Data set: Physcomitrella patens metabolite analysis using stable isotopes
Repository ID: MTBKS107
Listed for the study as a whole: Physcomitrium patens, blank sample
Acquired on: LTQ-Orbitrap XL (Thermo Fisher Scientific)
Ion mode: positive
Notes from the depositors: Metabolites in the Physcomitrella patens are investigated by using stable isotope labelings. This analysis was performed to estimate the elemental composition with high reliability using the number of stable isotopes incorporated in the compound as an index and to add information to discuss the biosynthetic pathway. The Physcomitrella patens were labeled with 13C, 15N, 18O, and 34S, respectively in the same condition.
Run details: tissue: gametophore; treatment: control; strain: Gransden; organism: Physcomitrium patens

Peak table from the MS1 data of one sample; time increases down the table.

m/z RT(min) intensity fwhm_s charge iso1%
1377.987 6.50 4.7e4 13 2 126
1387.001 6.50 4.5e4 11 - -
504.193 6.50 4.1e4 13 - -
730.298 6.50 3.7e4 11 - -
253.071 6.50 2.1e4 11 - -
1202.428 6.50 2.0e4 8 - -
541.141 6.53 1.1e5 17 2 41
1054.315 6.53 9.3e4 13 - -
712.199 6.53 9.0e4 15 2 50
360.139 6.53 7.6e4 13 - -
1054.818 6.53 5.2e4 13 1 28
707.222 6.53 4.5e4 17 - -
308.128 6.53 4.1e4 8 - -
269.087 6.53 4.0e4 8 - -
611.203 6.53 3.4e4 8 - -
704.213 6.53 3.0e4 13 - -
523.164 6.53 2.7e4 13 - -
197.714 6.53 2.7e4 29 - -
449.150 6.53 2.6e4 8 - -
360.128 6.53 2.4e4 19 - -
791.221 6.53 2.4e4 11 - -
188.631 6.53 2.4e4 35 - -
188.624 6.53 2.1e4 19 - -
188.639 6.53 1.9e4 28 - -
360.116 6.53 1.9e4 11 - -
738.151 6.57 1.3e5 13 1 23
234.020 6.57 1.3e5 11 - -
576.136 6.57 1.2e5 11 - -
696.224 6.57 1.1e5 8 - -
360.161 6.57 7.9e4 19 - -
197.063 6.57 7.4e4 8 - -
1038.342 6.57 7.3e4 6 - -
299.127 6.57 5.2e4 11 - -
1351.461 6.57 4.9e4 11 - -
286.113 6.57 4.8e4 15 - -
1080.268 6.57 4.6e4 15 1 37
1142.413 6.57 4.5e4 6 - -
547.235 6.57 4.5e4 8 - -
362.097 6.57 4.2e4 19 - -
933.208 6.57 4.2e4 8 - -
372.118 6.57 4.1e4 11 - -
970.347 6.57 3.9e4 8 - -
1204.406 6.57 3.9e4 8 - -
343.116 6.57 3.8e4 15 - -
227.106 6.57 3.5e4 11 - -
187.108 6.57 3.4e4 8 - -
628.229 6.57 3.4e4 8 - -
702.243 6.57 2.5e4 13 - -
1167.390 6.57 2.1e4 20 1 61
525.167 6.57 1.9e4 13 - -
188.618 6.57 1.8e4 35 - -
370.083 6.60 1.2e5 22 - -
733.237 6.60 1.0e5 8 - -
682.223 6.60 9.7e4 9 - -
520.170 6.60 9.3e4 11 1 25
1368.490 6.60 6.9e4 11 - -
467.612 6.60 6.7e4 8 - -
750.263 6.60 6.6e4 11 - -
296.553 6.60 6.6e4 9 - -
1221.430 6.60 5.9e4 11 - -
638.670 6.60 4.0e4 8 2 67
166.522 6.60 3.7e4 11 - -
269.153 6.60 3.4e4 11 - -
825.273 6.60 3.1e4 15 - -
196.053 6.60 3.0e4 8 - -
709.198 6.60 3.0e4 19 - -
560.162 6.60 3.0e4 8 - -
591.092 6.60 2.3e4 9 - -
360.122 6.60 1.6e4 22 - -
391.146 6.63 1.5e5 11 1 14
1059.376 6.63 1.0e5 9 - -
1028.378 6.63 7.8e4 7 - -
396.035 6.63 4.7e4 22 - -
263.087 6.63 4.4e4 11 - -
733.263 6.63 3.8e4 9 - -
367.082 6.63 3.8e4 22 - -
211.552 6.63 3.1e4 22 - -
1047.302 6.63 2.3e4 9 - -
443.048 6.63 1.9e4 18 - -
1062.257 6.63 1.8e4 11 - -
222.079 6.63 1.7e4 11 - -
706.189 6.63 1.6e4 16 - -
219.538 6.67 1.4e5 18 2 20
700.233 6.67 1.2e5 15 1 29
587.230 6.67 1.1e5 11 - -
1171.399 6.67 1.1e5 14 1 55
267.624 6.67 6.8e4 9 - -
441.101 6.67 6.5e4 16 - -
532.136 6.67 5.0e4 11 - -
900.204 6.67 4.1e4 9 1 37
945.270 6.67 4.0e4 11 1 47
486.031 6.67 3.2e4 18 - -
703.194 6.67 3.0e4 11 2 66
885.248 6.67 2.9e4 9 - -
1024.338 6.67 2.4e4 9 - -
1107.323 6.67 2.2e4 11 - -
543.132 6.71 1.0e5 9 1 16
280.051 6.71 8.5e4 12 - -
451.109 6.71 6.5e4 9 - -
603.153 6.71 6.0e4 12 - -
558.088 6.71 5.7e4 12 - -
1350.479 6.71 4.2e4 16 1 63
865.247 6.71 2.9e4 9 - -
250.074 6.71 2.8e4 11 - -
529.134 6.71 2.5e4 9 - -
272.065 6.71 2.4e4 9 - -
527.158 6.71 2.3e4 9 - -
330.140 6.71 2.1e4 11 - -
1107.398 6.71 2.1e4 9 - -
203.563 6.71 1.8e4 12 - -
270.118 6.75 8.0e4 12 - -
158.003 6.75 7.3e4 22 - -
195.088 6.75 6.7e4 87 - -
134.027 6.75 5.6e4 9 - -
175.108 6.75 4.8e4 10 - -
1333.452 6.75 3.5e4 14 1 68
436.342 6.75 1.7e4 16 - -
295.619 6.75 1.7e4 10 - -
442.104 6.79 1.4e5 12 2 36
224.076 6.79 1.2e5 14 - -
186.956 6.79 7.7e4 32 - -
462.219 6.79 6.8e4 10 - -
141.959 6.79 6.6e4 18 - -
263.016 6.79 6.4e4 16 - -
867.238 6.79 5.4e4 14 1 28
882.193 6.79 5.3e4 14 1 38
207.050 6.79 4.8e4 18 - -
225.060 6.79 4.5e4 18 - -
927.259 6.79 4.2e4 14 1 35
158.961 6.79 3.9e4 20 - -
720.140 6.79 3.6e4 22 - -
434.118 6.79 2.4e4 12 - -
694.188 6.79 2.3e4 12 2 52
853.240 6.79 2.3e4 10 - -
851.263 6.79 2.3e4 10 - -
613.664 6.79 1.8e4 9 - -
189.039 6.83 9.6e4 16 - -
372.545 6.83 7.8e4 17 - -
361.078 6.83 5.2e4 22 - -
705.185 6.83 3.9e4 20 - -
276.970 6.83 3.7e4 16 - -
765.206 6.83 2.7e4 20 1 33
130.602 6.83 2.7e4 9 - -
571.234 6.83 2.4e4 12 - -
426.129 6.83 1.8e4 10 - -
837.795 6.83 1.8e4 11 - -
856.240 6.83 1.7e4 11 - -
272.088 6.87 1.1e5 9 - -
374.166 6.87 1.0e5 9 - -
296.134 6.87 5.0e4 9 - -
744.083 6.87 4.6e4 17 1 33
478.177 6.87 4.1e4 11 - -
224.059 6.87 3.6e4 18 - -
406.128 6.87 3.6e4 9 - -
339.128 6.87 3.2e4 12 - -
357.139 6.87 2.1e4 9 - -
204.027 6.87 1.8e4 18 - -
250.051 6.87 1.8e4 12 - -
469.190 6.90 1.6e5 8 - -
130.050 6.90 1.3e5 12 - -
238.038 6.90 1.2e5 11 - -
198.089 6.90 1.2e5 8 - -
1045.381 6.90 7.9e4 8 - -
364.135 6.90 7.6e4 8 - -
152.584 6.90 5.6e4 8 - -
222.097 6.90 4.3e4 16 - -
175.119 6.90 3.5e4 14 - -
523.632 6.90 3.3e4 8 - -
492.193 6.90 2.8e4 14 - -
230.946 6.90 1.9e4 18 - -
217.101 6.93 1.3e5 6 2 19
217.111 6.93 1.1e5 10 - -
232.129 6.93 7.0e4 8 - -
217.097 6.93 5.1e4 9 - -
276.119 6.97 1.1e5 10 - -
203.103 6.97 1.0e5 6 - -
418.134 6.97 9.6e4 10 - -
205.118 6.97 9.2e4 10 - -
249.108 6.97 8.2e4 6 - -
1332.467 6.97 7.7e4 8 - -
330.140 6.97 6.3e4 10 - -
901.304 6.97 5.3e4 8 2 73
344.155 6.97 4.3e4 10 - -
1063.357 6.97 3.9e4 8 2 130
398.202 6.97 3.1e4 10 - -
309.129 6.97 2.6e4 6 - -
909.817 6.97 2.5e4 10 - -
188.632 6.97 2.4e4 18 - -
578.365 6.97 1.9e4 20 - -
578.405 6.97 1.8e4 19 - -
472.492 6.97 1.7e4 12 - -
987.304 7.00 1.4e5 8 1 36
1135.377 7.00 1.4e5 8 1 38
691.289 7.00 1.2e5 6 - -
219.098 7.00 1.2e5 8 - -
856.256 7.00 1.2e5 6 - -
217.118 7.00 1.2e5 10 - -
320.145 7.00 1.1e5 8 - -
276.155 7.00 8.7e4 6 - -
1477.494 7.00 8.4e4 8 - -
579.712 7.00 8.0e4 8 - -
982.330 7.00 7.5e4 8 - -
397.128 7.00 7.4e4 6 - -
344.134 7.00 7.2e4 8 - -
1149.357 7.00 6.9e4 6 1 55
566.165 7.00 6.6e4 6 - -
820.277 7.00 5.2e4 8 2 98
295.102 7.00 4.9e4 10 - -
496.134 7.00 4.7e4 6 - -
217.129 7.00 4.6e4 10 - -
982.831 7.00 4.2e4 8 - -
488.720 7.00 4.2e4 8 - -
218.102 7.00 4.1e4 6 - -
222.061 7.00 3.5e4 10 - -
264.071 7.00 3.3e4 8 - -
212.113 7.00 3.3e4 12 - -
449.188 7.00 3.1e4 8 - -
188.629 7.00 2.8e4 14 - -
283.803 7.00 2.8e4 6 - -
197.711 7.00 2.8e4 14 - -
188.626 7.00 2.8e4 16 - -
379.117 7.00 2.7e4 8 - -
188.622 7.00 2.6e4 14 - -
188.635 7.00 2.5e4 16 - -
188.638 7.00 2.5e4 16 - -
324.014 7.00 2.4e4 8 - -
578.518 7.00 2.2e4 14 - -
188.617 7.00 2.2e4 16 - -
188.642 7.00 2.1e4 14 - -
188.645 7.00 1.9e4 21 - -
578.438 7.00 1.8e4 16 - -
310.150 7.00 1.8e4 16 - -
188.609 7.00 1.8e4 14 - -
578.532 7.00 1.8e4 16 - -
377.048 7.03 1.4e5 8 - -
660.047 7.03 1.4e5 6 - -
842.277 7.03 1.3e5 8 - -
149.100 7.03 8.3e4 8 - -
526.026 7.03 7.9e4 6 - -
238.092 7.03 7.8e4 10 - -
369.164 7.03 7.6e4 10 3 59
162.076 7.03 7.1e4 8 - -
367.117 7.03 6.3e4 8 - -
476.628 7.03 6.0e4 6 - -
346.125 7.03 5.9e4 8 - -
130.097 7.03 5.5e4 8 - -
557.152 7.03 5.2e4 6 - -
130.086 7.03 5.2e4 8 - -
177.037 7.03 5.0e4 8 - -
224.128 7.03 4.4e4 8 - -
539.101 7.03 4.1e4 8 - -
360.140 7.03 4.0e4 14 - -
177.043 7.03 3.9e4 10 - -
219.134 7.03 3.8e4 8 - -
746.249 7.03 3.6e4 8 - -
1004.330 7.03 3.5e4 8 - -
384.150 7.03 3.4e4 14 - -
290.135 7.03 2.9e4 6 - -
250.062 7.03 2.8e4 11 - -
497.072 7.03 1.9e4 8 - -
613.160 7.06 1.4e5 11 1 19
233.946 7.06 1.3e5 15 - -
618.224 7.06 1.1e5 9 1 28
303.130 7.06 7.7e4 12 - -
285.119 7.06 6.0e4 9 - -
434.188 7.06 6.0e4 15 - -
274.972 7.06 5.4e4 15 - -
233.113 7.06 4.9e4 12 - -
324.970 7.06 4.2e4 9 - -
530.057 7.06 3.0e4 24 - -
479.126 7.06 2.6e4 9 - -
337.113 7.06 1.8e4 8 - -
135.029 7.10 6.4e4 11 - -
118.089 7.10 4.9e4 9 - -
277.972 7.10 4.3e4 11 - -
152.055 7.10 4.3e4 34 - -
508.363 7.10 3.7e4 9 - -
291.020 7.10 3.5e4 26 - -
118.092 7.10 3.4e4 9 - -
118.091 7.10 3.0e4 9 - -
780.277 7.10 3.0e4 9 - -
475.191 7.10 2.3e4 11 - -
280.212 7.10 1.8e4 7 - -
356.155 7.10 1.8e4 9 - -
252.108 7.10 1.7e4 7 - -
172.977 7.13 1.1e5 52 - -
342.139 7.13 6.0e4 14 - -
263.087 7.13 4.4e4 14 - -
420.172 7.13 2.8e4 13 - -
313.143 7.13 2.5e4 11 - -
359.248 7.13 2.4e4 11 - -
259.140 7.17 9.3e4 11 - -
180.127 7.17 7.5e4 9 - -
154.002 7.17 7.0e4 23 - -
203.139 7.17 5.2e4 7 - -
220.118 7.17 5.1e4 12 - -
237.019 7.17 3.5e4 32 - -
128.018 7.17 2.6e4 71 - -
211.019 7.17 1.9e4 30 - -
187.135 7.21 3.8e4 12 2 21
373.263 7.21 2.6e4 12 - -
255.232 7.21 1.9e4 344 - -
306.997 7.21 1.7e4 32 - -
323.973 7.21 1.6e4 35 - -
171.149 7.25 1.3e5 71 - -
381.096 7.25 2.0e4 12 - -
531.065 7.29 3.8e4 30 1 15
172.060 7.29 2.2e4 13 - -
381.079 7.34 4.0e4 32 1 13
147.076 7.34 2.5e4 33 - -
177.062 7.34 1.9e4 28 - -
219.538 7.34 1.9e4 26 - -
195.026 7.34 1.7e4 31 - -
182.985 7.38 1.1e5 23 - -
195.088 7.38 9.2e4 71 - -
297.118 7.38 2.6e4 21 - -
229.155 7.38 2.0e4 18 - -
273.076 7.38 1.8e4 21 - -
365.105 7.38 1.6e4 33 - -
163.133 7.42 6.7e4 105 - -
279.159 7.42 3.1e4 176 - -
135.065 7.42 3.0e4 23 - -
446.150 7.42 1.7e4 46 - -
136.004 7.47 3.3e4 67 - -
241.050 7.47 3.1e4 34 - -
251.016 7.51 3.6e4 64 - -
392.288 7.55 4.4e4 846 - -
436.342 7.55 3.6e4 168 1 28
110.020 7.60 2.2e4 49 - -
216.967 7.60 1.9e4 41 - -
202.180 7.64 1.2e5 24 - -
279.970 7.64 5.1e4 67 - -
180.159 7.64 1.8e4 166 - -
277.936 7.69 3.2e4 71 - -
276.970 7.73 4.3e4 37 - -
274.176 7.73 3.9e4 29 1 10
475.191 7.77 1.8e4 29 - -
158.003 7.82 8.3e4 72 - -
256.129 7.91 9.0e4 28 1 10
170.081 7.95 4.8e4 26 - -
229.975 7.99 1.6e5 34 - -
204.992 7.99 4.8e4 73 - -
150.058 8.12 5.2e4 23 1 4
328.160 8.16 1.3e5 31 1 14
283.102 8.16 4.0e4 31 1 9
433.204 8.16 3.3e4 23 1 18
321.058 8.16 2.7e4 31 1 8
141.959 8.20 1.1e5 67 - -
182.985 8.20 1.0e5 23 - -
292.133 8.20 4.1e4 25 1 13
684.256 8.20 3.3e4 21 1 25
277.103 8.20 3.2e4 31 1 10
121.050 8.20 3.1e4 31 - -
195.088 8.37 8.6e4 37 - -
182.985 8.42 1.3e5 11 - -
141.959 8.42 1.3e5 13 - -
171.149 8.42 1.1e5 21 - -
356.119 8.42 3.4e4 39 1 11
177.039 8.42 1.9e4 31 - -
829.282 8.55 5.2e4 29 1 34
846.309 8.59 5.3e4 34 1 35
405.162 8.68 2.2e4 21 1 17
279.004 8.73 7.4e4 100 - -
649.219 8.73 3.6e4 24 1 27
111.020 8.73 3.0e4 18 - -
233.980 8.73 2.9e4 26 - -
227.983 8.73 2.7e4 94 - -
233.983 8.73 2.4e4 90 - -
199.988 8.73 1.9e4 47 - -
158.003 8.81 9.5e4 50 1 4
141.959 8.86 1.3e5 21 - -
182.985 8.86 1.2e5 55 - -
171.149 8.86 1.1e5 37 - -
210.061 8.99 1.0e5 11 - -
256.066 9.08 3.0e4 45 1 6
535.188 9.08 2.7e4 40 1 22
193.034 9.16 5.4e4 24 1 6
175.024 9.16 3.9e4 24 1 6
337.975 9.16 2.3e4 24 1 10
158.003 9.21 9.4e4 118 - -
195.088 9.21 8.8e4 90 - -
287.980 9.21 3.1e4 24 1 8
107.070 9.30 5.3e4 29 - -
124.097 9.30 3.6e4 27 - -
182.985 9.47 1.1e5 11 - -
171.149 9.52 9.8e4 13 - -
829.282 9.56 2.1e4 16 - -
154.159 9.56 1.8e4 237 - -
846.309 9.56 1.7e4 16 1 34
141.959 9.65 1.4e5 64 - -
283.263 9.65 4.7e4 428 - -
129.127 9.70 2.0e4 287 - -
1008.362 9.74 1.0e5 15 1 41
153.127 9.74 4.6e4 267 - -
237.977 9.74 2.8e4 36 - -
179.070 9.74 2.8e4 300 - -
523.131 9.74 2.5e4 12 2 35
133.086 9.74 2.2e4 139 - -
118.943 9.74 2.0e4 31 - -
209.964 9.78 1.0e5 23 - -
